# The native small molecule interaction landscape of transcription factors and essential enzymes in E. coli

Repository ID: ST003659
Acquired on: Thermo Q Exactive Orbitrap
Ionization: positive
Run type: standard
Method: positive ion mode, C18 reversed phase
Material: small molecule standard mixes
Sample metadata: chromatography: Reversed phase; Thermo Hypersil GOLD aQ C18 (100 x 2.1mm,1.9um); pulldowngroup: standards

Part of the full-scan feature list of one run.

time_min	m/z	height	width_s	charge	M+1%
0.19	236.878	4.0e5	10	-	-
0.19	158.974	3.8e5	15	-	-
0.19	191.000	3.6e5	20	1	6
0.19	349.811	3.5e5	13	1	11
0.19	278.889	3.4e5	12	1	13
0.19	176.985	3.2e5	21	-	-
0.19	334.836	2.9e5	14	1	7
0.19	254.889	2.5e5	15	-	-
0.19	400.801	2.3e5	16	1	18
0.19	244.867	2.2e5	9	-	-
0.19	452.772	2.1e5	12	1	11
0.19	254.844	2.1e5	13	-	-
0.20	224.927	1.7e6	21	1	2
0.20	258.902	4.9e5	25	-	-
0.20	172.990	2.2e5	12	-	-
0.20	302.905	2.1e5	25	-	-
0.22	272.855	3.3e5	24	1	7
0.27	192.972	2.6e5	25	1	16
0.44	182.903	8.0e5	6	-	-
0.46	217.105	2.7e5	5	-	-
0.46	173.079	2.1e5	4	-	-
0.48	174.160	6.6e5	4	-	-
0.48	208.087	2.9e5	5	-	-
0.48	248.090	2.0e5	8	-	-
0.49	188.176	8.8e5	4	-	-
0.53	256.960	5.4e7	10	1	4
0.53	264.968	4.0e6	5	-	-
0.53	273.962	3.6e6	6	1	4
0.53	269.968	3.2e6	6	-	-
0.53	301.957	1.9e6	5	1	7
0.53	245.009	1.8e6	9	1	6
0.53	195.949	1.1e6	8	-	-
0.53	167.487	9.4e5	4	-	-
0.53	223.943	8.4e5	8	-	-
0.53	245.968	7.8e5	6	-	-
0.53	174.495	7.7e5	5	2	11
0.53	219.949	7.5e5	8	1	25
0.53	259.958	5.8e5	9	-	-
0.53	273.004	5.7e5	8	-	-
0.53	266.964	5.7e5	5	-	-
0.53	240.965	5.0e5	5	1	8
0.53	262.972	4.3e5	5	-	-
0.53	176.970	4.2e5	7	-	-
0.53	263.971	3.8e5	5	-	-
0.53	191.954	3.0e5	6	1	12
0.53	204.964	2.9e5	5	-	-
0.53	190.946	2.9e5	7	-	-
0.53	265.967	2.9e5	5	1	19
0.53	163.043	2.7e5	8	-	-
0.53	153.894	2.6e5	5	-	-
0.53	185.993	2.3e5	4	-	-
0.53	238.970	2.1e5	3	-	-
0.53	204.496	2.0e5	5	-	-
0.54	217.014	1.7e7	10	1	4
0.54	246.931	6.5e6	6	1	3
0.54	297.963	5.8e6	5	-	-
0.54	153.010	5.2e6	5	1	1
0.54	287.978	4.6e6	8	1	6
0.54	260.956	2.4e6	8	1	4
0.54	283.984	1.9e6	7	-	-
0.54	150.951	1.7e6	5	1	2
0.54	213.963	1.3e6	5	1	6
0.54	168.917	1.1e6	6	-	-
0.54	228.965	1.1e6	5	-	-
0.54	294.991	1.1e6	8	-	-
0.54	298.963	7.8e5	7	-	-
0.54	154.008	7.3e5	5	-	-
0.54	252.965	7.2e5	6	1	11
0.54	259.983	6.3e5	7	-	-
0.54	212.934	6.2e5	5	-	-
0.54	299.959	5.9e5	5	-	-
0.54	392.861	5.4e5	10	1	16
0.54	154.993	5.3e5	5	-	-
0.54	241.973	5.0e5	5	-	-
0.54	179.954	4.9e5	5	-	-
0.54	221.006	4.7e5	8	-	-
0.54	167.954	4.5e5	5	-	-
0.54	210.954	4.3e5	5	-	-
0.54	239.957	4.3e5	6	-	-
0.54	170.914	4.0e5	7	-	-
0.54	223.963	3.9e5	5	-	-
0.54	244.936	3.9e5	6	-	-
0.54	254.981	3.9e5	6	1	9
0.54	186.928	3.9e5	8	-	-
0.54	197.947	3.5e5	4	-	-
0.54	323.945	3.4e5	6	1	28
0.54	336.876	3.4e5	8	-	-
0.54	192.962	3.3e5	12	-	-
0.54	270.967	3.3e5	6	-	-
0.54	155.991	3.3e5	5	-	-
0.54	218.957	3.2e5	10	-	-
0.54	318.905	3.2e5	15	1	14
0.54	296.987	3.2e5	8	-	-
0.54	160.497	3.2e5	5	-	-
0.54	174.951	3.1e5	7	-	-
0.54	184.995	3.0e5	5	-	-
0.54	233.128	2.9e5	5	3	23
0.54	214.970	2.8e5	8	-	-
0.54	234.980	2.8e5	6	-	-
0.54	356.885	2.7e5	6	-	-
0.54	285.982	2.7e5	8	-	-
0.54	295.969	2.7e5	6	-	-
0.54	227.957	2.7e5	5	-	-
0.54	368.903	2.6e5	8	1	21
0.54	277.949	2.6e5	6	-	-
0.54	271.966	2.5e5	7	-	-
0.54	164.967	2.4e5	7	-	-
0.54	347.982	2.4e5	5	-	-
0.54	162.951	2.3e5	8	-	-
0.54	168.962	2.3e5	5	-	-
0.54	214.950	2.2e5	8	-	-
0.54	185.964	2.2e5	5	-	-
0.54	284.983	2.1e5	7	-	-
0.54	253.973	2.1e5	6	-	-
0.54	278.871	2.0e5	9	1	18
0.54	577.823	2.0e5	5	-	-
0.56	205.970	8.2e5	15	-	-
0.56	231.030	6.3e5	8	-	-
0.56	171.113	2.8e5	4	-	-
0.56	263.954	2.1e5	7	-	-
0.57	255.963	1.8e6	10	-	-
0.57	225.010	6.6e5	10	-	-
0.57	238.191	5.6e5	4	-	-
0.57	295.873	2.0e5	10	-	-
0.59	163.123	2.5e7	7	1	11
0.59	240.987	2.0e6	11	1	6
0.59	402.890	1.3e6	10	1	12
0.59	387.160	4.1e5	4	1	29
0.59	342.887	2.7e5	11	-	-
0.59	161.107	2.3e5	8	-	-
0.61	178.946	1.4e7	14	1	3
0.61	324.876	1.4e6	14	1	9
0.61	176.951	8.3e5	15	-	-
0.61	313.884	3.9e5	14	-	-
0.61	179.946	3.1e5	13	-	-
0.61	205.001	2.5e5	16	-	-
0.62	209.964	2.9e6	19	1	3
0.62	237.960	1.2e6	21	-	-
0.62	284.930	1.1e6	14	1	4
0.62	219.016	9.5e5	17	1	4
0.62	177.949	5.2e5	12	-	-
0.62	177.102	4.6e5	5	1	10
0.62	227.975	2.4e5	14	-	-
0.64	196.957	4.3e6	27	1	2
0.64	166.995	1.5e6	16	1	3
0.64	162.974	8.6e5	20	-	-
0.64	194.990	7.3e5	17	1	5
0.64	171.027	5.0e5	22	-	-
0.64	194.961	2.7e5	23	-	-
0.64	210.972	2.5e5	21	-	-
0.64	173.022	2.4e5	21	-	-
0.64	193.970	2.1e5	25	-	-
0.66	185.006	3.0e5	45	-	-
0.66	180.984	2.5e5	61	-	-
0.66	173.961	2.3e5	12	-	-
0.66	165.938	2.3e5	30	-	-
0.66	157.011	2.0e5	24	-	-
0.67	191.000	2.4e6	5	1	4
0.67	269.014	1.0e6	4	-	-
0.67	223.009	6.0e5	4	-	-
0.67	207.044	2.8e5	5	-	-
0.67	271.061	2.4e5	4	-	-
0.71	263.999	2.9e6	4	1	6
0.71	224.053	9.3e5	4	-	-
0.71	185.985	7.5e5	4	-	-
0.71	253.970	4.9e5	4	-	-
0.71	236.004	4.4e5	4	-	-
0.71	203.995	4.4e5	5	-	-
0.71	226.049	2.3e5	4	-	-
0.71	281.001	2.2e5	4	-	-
0.76	264.873	3.2e5	32	-	-
0.77	163.977	2.7e5	90	-	-
0.85	191.972	9.9e5	107	-	-
0.92	282.884	2.3e5	76	-	-
1.03	173.029	3.2e5	146	-	-
1.03	224.927	2.9e5	66	-	-
1.14	189.001	2.3e5	76	-	-
1.15	329.324	2.7e5	93	1	22
1.21	203.016	2.3e5	140	-	-
1.23	159.013	4.4e5	100	-	-
1.91	294.920	2.7e5	148	-	-
1.97	246.990	2.3e6	4	1	7
1.97	347.043	9.4e5	4	1	13
1.97	218.995	5.9e5	4	1	5
1.97	232.003	5.3e5	4	-	-
1.97	233.011	5.2e5	4	1	6
1.97	217.029	5.1e5	4	1	9
1.97	278.999	5.0e5	4	-	-
1.97	207.045	4.2e5	4	1	6
1.97	259.999	3.6e5	4	1	8
1.97	250.014	3.6e5	4	1	6
1.97	317.082	3.6e5	4	-	-
1.97	235.040	3.3e5	6	1	7
1.97	203.023	2.6e5	4	-	-
1.97	255.034	2.5e5	4	-	-
1.97	232.975	2.3e5	4	-	-
1.97	346.035	2.2e5	4	-	-
1.97	169.047	2.0e5	4	-	-
2.19	160.037	4.5e5	4	1	7
2.19	364.999	3.3e5	4	1	16
